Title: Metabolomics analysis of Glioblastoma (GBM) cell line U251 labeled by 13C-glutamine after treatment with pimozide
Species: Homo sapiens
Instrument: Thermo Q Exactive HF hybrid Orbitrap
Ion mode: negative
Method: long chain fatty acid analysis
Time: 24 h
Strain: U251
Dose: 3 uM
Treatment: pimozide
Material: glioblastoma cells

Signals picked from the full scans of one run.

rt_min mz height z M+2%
10.41 679.061 6.8e4 - -
10.41 404.212 1.1e5 - -
10.41 600.205 9.5e4 1 -
10.42 555.005 7.3e4 - -
10.42 464.279 2.9e5 1 -
10.42 587.010 9.6e4 - -
10.42 707.046 6.4e4 - -
10.42 631.021 6.2e4 - -
10.42 381.018 6.1e4 - -
10.42 533.045 6.1e4 - -
10.42 565.007 6.5e4 - -
10.42 313.239 9.8e4 - -
10.42 617.276 8.5e4 - -
10.42 645.035 7.0e4 - -
10.43 321.211 1.3e5 1 -
10.43 611.029 7.1e4 - -
10.43 643.035 6.1e4 - -
10.43 590.251 1.1e5 1 -
10.43 665.046 9.4e4 - -
10.43 697.052 6.6e4 - -
10.43 719.216 2.2e5 - -
10.43 624.206 8.6e4 1 -
10.44 606.282 1.0e5 1 -
10.44 353.198 9.3e4 - -
10.44 599.015 5.5e4 - -
10.44 687.278 2.4e5 1 -
10.44 592.265 1.3e5 1 -
10.44 283.228 8.9e4 - -
10.44 701.294 2.9e5 1 -
10.44 622.293 2.0e5 - -
10.44 720.218 1.0e5 - -
10.44 324.190 1.2e5 - -
10.45 272.231 9.2e4 - -
10.45 281.176 7.9e4 - -
10.46 585.331 1.0e5 - -
10.46 670.335 1.3e5 1 -
10.46 660.263 1.1e5 1 -
10.46 656.318 7.9e4 1 -
10.47 246.150 1.7e5 - -
10.47 441.150 6.0e4 - -
